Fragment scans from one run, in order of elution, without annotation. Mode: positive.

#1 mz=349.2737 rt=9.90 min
(85.0314,4), (85.0998,4), (109.0991,5), (201.1660,5), (227.1307,5), (297.2068,8), (333.2960,5), (347.2498,13), (347.3411,8), (349.2705,100)

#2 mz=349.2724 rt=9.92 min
(128.9668,10), (151.0907,11), (207.0503,8), (248.1416,13), (282.1494,10), (334.3005,11), (347.1830,13), (347.2546,22), (347.2808,12), (349.2702,100)

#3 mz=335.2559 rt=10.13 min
(95.0898,12), (100.0741,10), (117.9648,10), (125.1318,11), (127.1130,12), (128.0196,9), (149.0238,10), (175.0024,11), (314.2009,11), (335.2547,100)

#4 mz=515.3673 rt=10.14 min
(142.0272,9), (217.0821,8), (234.0860,8), (235.0941,6), (290.1839,9), (497.3293,7), (512.3413,13), (513.3246,42), (513.3531,51), (515.3693,100)

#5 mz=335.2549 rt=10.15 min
(95.0844,17), (131.0037,9), (175.0858,12), (189.0074,10), (196.9022,9), (236.1226,8), (293.1874,9), (307.2621,10), (333.3354,9), (335.2530,100)

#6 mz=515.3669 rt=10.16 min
(142.0270,9), (245.1967,6), (256.9954,7), (399.3239,6), (479.3041,6), (497.3288,11), (498.3795,6), (513.2859,9), (513.3577,65), (515.3705,100)

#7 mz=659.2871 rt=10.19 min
(345.2035,3), (371.2483,3), (405.1944,3), (639.4775,5), (655.4524,3), (656.4999,4), (657.3210,3), (657.4216,4), (657.4706,13), (659.2882,100)

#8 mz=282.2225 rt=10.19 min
(125.0953,7), (134.1001,9), (157.0289,8), (163.1463,8), (195.1076,8), (213.1399,9), (238.9498,8), (241.1077,9), (242.2474,16), (282.2186,100)

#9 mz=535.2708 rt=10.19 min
(142.0260,6), (419.2152,5), (433.2338,8), (447.2429,7), (448.2596,11), (463.2699,6), (476.2540,11), (532.3891,6), (533.3776,17), (535.2709,100)

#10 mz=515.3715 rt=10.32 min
(147.1193,7), (149.0579,6), (155.0113,6), (169.1191,6), (232.1063,6), (497.3289,9), (497.3606,7), (512.3403,6), (513.3539,97), (515.3704,100)

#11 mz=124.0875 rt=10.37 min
(123.0439,10), (123.0945,28), (123.1114,14), (124.0389,44), (124.0880,100)

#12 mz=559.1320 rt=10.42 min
(121.1005,4), (151.0753,4), (173.1340,4), (223.0686,4), (269.0479,4), (305.1946,4), (373.1051,6), (557.3841,40), (557.4423,8), (559.1320,100)

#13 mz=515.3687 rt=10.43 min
(157.0325,5), (217.0858,9), (290.1824,6), (317.2082,5), (411.9670,4), (483.3978,4), (501.3946,10), (513.2676,5), (513.3586,62), (515.3651,100)

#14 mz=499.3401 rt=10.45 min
(109.1040,14), (278.2634,9), (404.7689,11), (481.3287,87), (482.3311,26), (483.3374,16), (496.8292,9), (496.8665,10), (497.3293,52), (499.3387,100)

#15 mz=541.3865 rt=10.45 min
(142.0248,4), (173.1162,5), (318.2169,9), (357.0728,8), (372.1059,7), (373.1064,4), (397.3889,4), (539.2761,4), (539.3639,18), (541.3845,100)

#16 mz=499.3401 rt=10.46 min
(205.1637,12), (219.1719,13), (347.2987,12), (481.3294,47), (482.2874,12), (482.3282,23), (484.3075,13), (496.3379,25), (497.3290,52), (499.3351,100)

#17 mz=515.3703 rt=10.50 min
(187.1521,4), (191.0628,4), (209.1277,4), (219.1014,4), (317.2661,5), (391.2805,4), (451.3486,4), (499.3716,12), (513.3553,95), (515.3708,100)

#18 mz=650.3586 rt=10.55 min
(138.0539,20), (320.1576,17), (510.4850,48), (511.4964,40), (539.3640,17), (647.4464,34), (648.3683,19), (648.4306,16), (648.5008,20), (650.3596,100)

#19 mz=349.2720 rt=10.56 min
(349.2718,100)

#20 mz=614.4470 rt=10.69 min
(104.0520,8), (150.0682,8), (201.1250,7), (597.4587,15), (598.3816,10), (611.3763,7), (611.4288,52), (612.4263,41), (612.5009,10), (614.4503,100)

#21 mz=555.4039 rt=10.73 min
(125.0213,5), (181.1227,6), (193.1121,5), (315.2289,7), (481.3020,5), (497.3301,6), (552.4695,5), (553.3798,34), (553.8613,17), (555.4037,100)

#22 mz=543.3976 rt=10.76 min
(190.1326,9), (191.1086,6), (274.1826,6), (519.5245,6), (523.3726,7), (525.3936,14), (540.3748,13), (540.4195,7), (541.3879,100), (543.4000,90)

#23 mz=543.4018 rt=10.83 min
(182.0876,4), (247.1310,4), (263.1652,5), (274.1815,5), (523.3713,5), (540.3726,7), (540.4228,7), (541.3133,7), (541.3860,100), (543.4006,80)

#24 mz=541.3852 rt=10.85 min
(124.0503,5), (223.1801,5), (262.1576,14), (318.2215,12), (538.3478,5), (538.3974,7), (538.5239,8), (539.3720,48), (539.5331,6), (541.3834,100)

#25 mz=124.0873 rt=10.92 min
(123.0593,3), (123.0938,11), (123.9635,4), (124.0429,10), (124.0880,100)

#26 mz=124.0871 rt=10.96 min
(123.0944,24), (124.0398,15), (124.0878,100), (124.1767,2)

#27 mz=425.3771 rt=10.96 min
(95.0869,28), (135.1180,20), (147.1205,22), (151.1099,16), (163.1525,17), (190.1650,21), (219.1804,16), (286.9668,18), (407.3681,23), (425.3813,100)

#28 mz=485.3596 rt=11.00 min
(86.0962,6), (129.0903,7), (278.2445,6), (365.7447,12), (367.8109,7), (389.3084,9), (477.7881,8), (482.7812,8), (483.3630,10), (485.3603,100)

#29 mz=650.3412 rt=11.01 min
(186.0775,24), (204.0906,17), (264.2722,31), (279.0063,17), (366.1388,43), (647.4326,31), (647.5022,22), (648.4704,25), (648.8342,21), (650.3397,100)

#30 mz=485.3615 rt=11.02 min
(174.0794,9), (208.0852,12), (237.1907,11), (383.2652,10), (466.3386,10), (467.3520,21), (470.3279,14), (482.3412,14), (483.3557,42), (485.3591,100)

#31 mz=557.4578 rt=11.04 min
(121.0998,18), (151.1152,17), (159.1145,17), (197.0816,60), (223.1674,21), (279.2365,24), (463.3937,17), (537.3430,22), (554.4003,26), (555.4005,100)

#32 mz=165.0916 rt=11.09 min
(82.0247,6), (107.0611,8), (120.0790,6), (124.0854,8), (137.0975,21), (138.1012,5), (148.0843,7), (149.0652,5), (165.0914,100)

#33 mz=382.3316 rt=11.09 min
(85.0664,13), (86.0026,9), (110.1013,13), (113.1287,9), (176.0252,10), (194.2024,9), (215.1517,9), (237.2261,11), (336.3240,18), (382.3296,100)

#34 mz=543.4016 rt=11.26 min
(163.0740,5), (234.0902,3), (387.2772,2), (423.3259,2), (525.3928,4), (527.4038,4), (529.4283,2), (540.4091,5), (541.3867,100), (543.4020,99)

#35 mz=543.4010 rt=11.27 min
(176.1144,3), (275.1580,3), (302.2204,6), (522.3920,3), (525.3814,4), (527.4056,4), (540.4021,3), (541.3881,97), (541.4788,3), (543.4036,100)

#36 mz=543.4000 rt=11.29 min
(105.0775,3), (217.0800,4), (218.0936,3), (275.1662,4), (349.2589,3), (525.3885,3), (527.4081,4), (540.3638,3), (541.3819,88), (543.4020,100)

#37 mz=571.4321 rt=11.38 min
(317.2236,8), (389.3419,6), (515.3127,9), (551.4078,8), (553.4250,13), (554.4244,8), (555.4426,6), (568.3964,15), (569.4206,85), (571.4344,100)

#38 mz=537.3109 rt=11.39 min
(95.0856,10), (123.1158,7), (152.0452,13), (245.1568,10), (259.1658,10), (262.1443,8), (499.4448,7), (517.4615,7), (535.3719,25), (537.3098,100)

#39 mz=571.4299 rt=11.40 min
(95.0859,5), (461.3666,8), (551.4046,8), (553.4332,21), (555.4458,5), (557.4570,12), (568.4073,29), (569.1204,5), (569.4222,96), (571.4327,100)

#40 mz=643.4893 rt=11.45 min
(101.0710,3), (228.7745,3), (319.2243,3), (346.2469,3), (570.8345,3), (624.4785,3), (640.4555,9), (641.4114,10), (641.4744,86), (643.4881,100)

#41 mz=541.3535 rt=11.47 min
(186.0815,5), (234.0856,33), (235.0905,10), (264.2718,8), (527.4122,5), (538.3810,6), (539.3311,5), (539.3666,9), (539.4052,7), (541.3521,100)

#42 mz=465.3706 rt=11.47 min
(149.0981,3), (161.9989,3), (164.0794,3), (227.0451,3), (363.3147,3), (401.2446,4), (446.3573,4), (463.3050,6), (463.3587,12), (465.3704,100)

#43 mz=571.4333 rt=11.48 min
(204.0847,5), (389.3344,7), (461.3578,5), (551.4073,7), (553.4221,6), (557.4591,18), (568.4041,13), (569.4168,100), (569.5099,4), (571.4324,72)

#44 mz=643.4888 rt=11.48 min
(289.1817,4), (580.4801,3), (624.4641,4), (626.5021,4), (627.4871,4), (640.3969,4), (640.4660,13), (641.4124,5), (641.4755,42), (643.4885,100)

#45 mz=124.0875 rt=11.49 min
(123.0911,16), (124.0407,16), (124.0868,100), (124.1426,2)

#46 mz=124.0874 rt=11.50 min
(123.0330,3), (123.0519,4), (123.0928,25), (123.9897,3), (124.0385,24), (124.0872,100)

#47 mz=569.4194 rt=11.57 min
(200.1105,5), (207.0053,4), (249.2242,5), (264.2724,10), (317.2156,6), (548.5364,4), (553.4254,6), (567.4006,15), (567.4549,7), (569.4194,100)

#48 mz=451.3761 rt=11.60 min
(122.1017,13), (153.0943,20), (183.0440,16), (249.2728,15), (369.2823,14), (387.3139,17), (413.1592,15), (413.2685,27), (449.3596,28), (451.3773,100)

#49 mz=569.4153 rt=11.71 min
(163.0806,5), (191.0648,6), (279.2607,5), (377.9242,5), (553.4189,7), (555.4471,5), (566.3525,6), (567.3562,8), (567.3991,30), (569.4137,100)

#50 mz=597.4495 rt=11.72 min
(115.0853,9), (167.0913,5), (281.2418,4), (318.2198,10), (594.4094,7), (594.5513,6), (595.2686,5), (595.4098,12), (595.4364,16), (597.4448,100)

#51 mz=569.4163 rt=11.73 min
(209.1614,4), (273.2694,6), (319.2434,4), (417.3256,5), (548.5581,4), (553.4218,6), (566.4630,4), (567.3668,11), (567.4086,12), (569.4194,100)

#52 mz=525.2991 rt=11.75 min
(142.9395,15), (202.0983,8), (233.0597,25), (273.0948,8), (411.1560,11), (480.3644,10), (522.5953,10), (523.3676,19), (523.4168,8), (525.2996,100)

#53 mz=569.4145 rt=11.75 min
(101.0733,14), (123.1144,6), (264.2666,9), (347.2643,6), (412.2250,6), (540.0235,6), (553.4056,7), (566.4802,8), (567.3972,24), (569.4171,100)

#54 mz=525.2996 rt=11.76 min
(149.0984,4), (180.1168,4), (206.1113,4), (233.0616,4), (411.1567,5), (469.2369,7), (470.2471,5), (523.2823,4), (523.3755,15), (525.2996,100)

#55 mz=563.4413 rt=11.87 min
(101.0714,57), (109.1006,6), (228.1869,7), (403.3188,6), (543.4789,5), (545.4175,6), (560.4225,10), (560.4807,14), (561.4131,22), (561.4856,100)

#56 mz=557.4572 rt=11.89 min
(135.1205,14), (245.1545,10), (251.0894,24), (265.2166,11), (275.1577,23), (276.1677,11), (539.4559,10), (554.4133,22), (555.4022,41), (557.4586,100)

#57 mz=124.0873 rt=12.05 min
(96.0016,3), (124.0876,100)

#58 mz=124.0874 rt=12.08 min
(122.9719,2), (123.0926,25), (124.0381,10), (124.0880,100), (124.1458,1)

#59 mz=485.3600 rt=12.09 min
(186.1134,3), (305.2244,3), (368.7825,3), (375.2153,3), (437.3376,3), (440.8886,3), (451.3992,3), (470.3254,4), (483.3427,83), (485.3586,100)

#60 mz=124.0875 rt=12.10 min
(123.0520,2), (123.0716,2), (123.0914,14), (123.1444,1), (124.0387,15), (124.0877,100)

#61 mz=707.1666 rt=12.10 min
(299.0596,3), (371.0996,3), (647.4446,2), (703.4659,4), (703.5425,2), (704.4990,5), (705.4357,4), (705.4904,3), (705.5337,4), (707.1671,100)

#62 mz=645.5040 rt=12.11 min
(101.0705,2), (123.1214,2), (194.1293,2), (345.2397,2), (523.2493,2), (529.4190,2), (627.4865,4), (642.4767,12), (643.4873,43), (645.5024,100)

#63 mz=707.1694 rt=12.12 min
(355.0679,2), (359.0226,2), (373.1018,2), (431.0847,3), (703.4061,3), (703.4915,3), (703.5381,4), (704.4979,2), (705.5220,3), (707.1659,100)

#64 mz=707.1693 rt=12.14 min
(223.0707,4), (300.0657,3), (447.1404,4), (703.5435,4), (704.4215,6), (704.5199,4), (704.5656,4), (705.4280,4), (705.5110,5), (707.1667,100)

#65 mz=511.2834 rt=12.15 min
(142.9107,21), (142.9383,100), (283.2567,16), (367.3128,15), (437.3980,23), (441.3350,22), (459.3499,16), (508.5480,16), (509.3097,15), (511.2876,27)

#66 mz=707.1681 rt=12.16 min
(184.0785,4), (223.0714,4), (356.0732,7), (703.4836,4), (703.5249,6), (703.5625,6), (704.4817,5), (704.5648,5), (705.5284,10), (707.1677,100)

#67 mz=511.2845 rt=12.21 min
(142.9381,100), (182.1605,6), (233.0849,6), (350.1796,7), (457.3373,7), (459.3460,13), (508.5493,9), (509.3972,8), (509.4603,7), (511.2801,25)

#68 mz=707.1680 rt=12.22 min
(101.0736,10), (703.4404,13), (703.5579,19), (704.3749,8), (704.5305,12), (704.6176,8), (705.4359,12), (705.4772,12), (705.5475,10), (707.1700,100)

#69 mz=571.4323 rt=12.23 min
(151.0783,4), (247.1293,5), (248.1295,4), (552.5332,5), (554.5060,6), (555.4491,6), (568.3995,18), (568.5255,5), (569.4202,35), (571.4341,100)

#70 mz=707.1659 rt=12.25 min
(132.0987,11), (283.0609,12), (299.0658,14), (566.5401,14), (703.5482,48), (704.4040,15), (704.5214,23), (705.4419,14), (705.5278,33), (707.1653,100)

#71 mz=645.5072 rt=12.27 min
(101.0696,8), (142.9399,6), (231.9441,5), (236.9490,12), (509.4590,20), (625.4825,10), (642.4771,29), (643.4145,12), (643.4909,80), (645.5034,100)

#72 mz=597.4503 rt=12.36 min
(142.9384,11), (155.0592,6), (275.8736,7), (357.3314,7), (549.6082,7), (578.5705,6), (583.4731,7), (594.5174,13), (595.4261,15), (597.4460,100)

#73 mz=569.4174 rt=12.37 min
(121.0966,5), (164.9275,8), (192.1094,7), (203.1476,6), (437.3863,5), (485.3589,5), (566.4188,14), (566.4645,5), (567.4132,15), (569.4166,100)

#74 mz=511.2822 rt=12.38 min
(142.9378,100), (162.9552,15), (175.9944,11), (319.2651,26), (334.2120,13), (441.3570,12), (459.3484,25), (508.5308,28), (508.5713,12), (511.2783,40)

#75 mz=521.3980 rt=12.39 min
(242.1676,100), (243.1718,23), (301.2130,51), (302.2207,72), (303.2312,26), (439.3690,24), (465.3308,31), (518.4174,26), (519.3997,34), (519.4701,24)

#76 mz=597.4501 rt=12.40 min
(121.0989,7), (142.9386,8), (190.1770,10), (278.8000,8), (346.2505,7), (512.2797,12), (594.4113,9), (594.6191,7), (595.4371,28), (597.4466,100)

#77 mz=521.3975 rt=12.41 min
(166.1234,20), (241.1568,60), (242.1663,51), (301.2112,83), (302.2236,63), (303.2218,36), (463.3361,22), (465.3291,69), (519.3853,22), (521.3975,100)

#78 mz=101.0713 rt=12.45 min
(97.9980,10), (101.0711,100)

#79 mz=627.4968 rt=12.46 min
(233.1499,2), (277.1759,2), (301.2164,2), (320.2351,2), (346.2462,3), (607.4594,2), (609.4869,12), (624.4662,11), (625.4796,98), (627.4952,100)

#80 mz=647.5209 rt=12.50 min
(101.0693,6), (121.1076,6), (236.9563,8), (254.9606,11), (509.4684,12), (643.4850,9), (644.4941,41), (645.4228,6), (645.5018,64), (647.5222,100)

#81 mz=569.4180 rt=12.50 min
(110.0338,6), (144.0984,6), (180.0772,7), (281.2607,6), (290.1889,6), (331.2588,9), (348.2616,8), (566.4330,12), (567.4381,36), (569.4137,100)

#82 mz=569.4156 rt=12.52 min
(109.1009,7), (223.1305,16), (250.2731,9), (251.1671,8), (277.1512,9), (348.2680,7), (462.6652,7), (566.4243,14), (567.4450,13), (569.4231,100)

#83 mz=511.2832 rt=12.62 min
(142.9397,100), (160.9484,17), (219.1882,7), (262.1773,6), (319.2662,8), (468.4464,7), (508.5437,11), (508.5834,8), (508.8457,6), (509.4097,9)

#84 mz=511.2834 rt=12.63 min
(142.0019,8), (142.9411,100), (144.9370,7), (160.9504,7), (211.1034,6), (268.2910,6), (305.2029,8), (444.4064,7), (454.3718,6), (511.2865,28)

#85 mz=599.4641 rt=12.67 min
(112.9632,4), (219.1441,6), (277.2215,5), (318.2165,6), (431.3611,4), (593.9837,4), (596.4274,8), (597.4474,51), (597.8479,5), (599.4645,100)

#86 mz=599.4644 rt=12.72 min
(124.0902,8), (279.2361,4), (417.3767,6), (489.3996,5), (583.4697,9), (585.4957,14), (596.4030,5), (596.4672,7), (597.4488,43), (599.4629,100)

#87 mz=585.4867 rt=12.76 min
(275.1604,5), (276.1552,4), (278.1365,4), (312.3269,4), (569.4935,7), (582.3732,8), (582.4218,12), (582.4715,4), (583.4683,56), (585.4834,100)

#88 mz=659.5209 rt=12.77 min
(447.3714,4), (487.4073,4), (523.4723,27), (565.4505,3), (617.4081,4), (656.5026,7), (657.1028,4), (657.4453,8), (657.5059,100), (659.5217,60)

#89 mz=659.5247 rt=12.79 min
(307.2575,5), (308.2637,5), (447.3763,7), (487.3332,5), (487.3980,5), (523.4727,26), (643.4202,6), (656.4835,11), (657.5032,95), (659.5214,100)

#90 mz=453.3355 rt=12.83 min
(153.1257,5), (161.0888,7), (187.0374,100), (188.0397,3), (231.0582,6), (295.1862,7), (368.0291,6), (398.4081,7), (433.2522,5), (453.3326,96)

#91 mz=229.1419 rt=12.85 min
(119.9717,5), (128.9657,8), (162.1082,8), (188.0920,8), (193.1182,4), (206.0175,7), (229.1433,100)

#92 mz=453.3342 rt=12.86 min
(187.0374,45), (188.0370,5), (189.0438,1), (204.9794,1), (283.1102,1), (360.3228,1), (403.2786,1), (435.4065,1), (451.1936,2), (453.3326,100)

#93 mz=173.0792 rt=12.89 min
(128.1074,12), (131.0660,5), (173.0792,100)

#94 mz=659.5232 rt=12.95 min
(95.0886,2), (101.0722,3), (235.1271,2), (334.2370,2), (421.2695,3), (447.3806,5), (523.4775,7), (656.5048,4), (657.5046,21), (659.5244,100)

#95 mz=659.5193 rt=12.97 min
(268.2664,3), (421.2689,3), (447.3802,3), (523.4733,12), (599.4012,3), (639.5388,3), (656.4761,3), (656.5259,10), (657.5119,26), (659.5203,100)

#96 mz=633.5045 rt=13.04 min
(83.0848,6), (421.3629,4), (527.4810,8), (612.5059,10), (613.4968,6), (619.5537,5), (629.5130,3), (630.5139,100), (631.5173,38), (633.5023,69)

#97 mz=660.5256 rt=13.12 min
(101.0701,8), (251.2357,13), (308.2646,8), (487.4123,20), (519.4091,8), (523.4694,21), (639.5250,12), (657.5084,36), (658.5073,20), (660.5258,100)

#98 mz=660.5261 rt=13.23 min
(139.0791,8), (195.0984,6), (307.2646,9), (358.2485,7), (523.4749,14), (569.4910,8), (656.5342,6), (657.5076,52), (658.5102,26), (660.5244,100)

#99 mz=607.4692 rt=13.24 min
(211.1522,7), (328.2291,12), (571.5037,10), (587.5076,13), (589.5142,13), (604.4965,13), (605.3846,10), (605.4546,29), (605.5062,24), (607.4651,100)

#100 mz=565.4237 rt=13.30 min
(173.0935,12), (258.1610,34), (264.2673,7), (330.2564,22), (405.3732,8), (545.5068,8), (547.5131,15), (562.4949,9), (563.4330,8), (565.4256,100)

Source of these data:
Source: Mus musculus
Instrument: maXis
This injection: treatment: high-fat diet; time: 6 months; genotype: Cd8a knockout; extract: ethanol-water (9:1); health: FVB NASH driven HCC, CD8ko; strain: B6; method: reverse phase C18, ESI positive, maXis Impact HD; antibiotics: none; material: feces
Dataset: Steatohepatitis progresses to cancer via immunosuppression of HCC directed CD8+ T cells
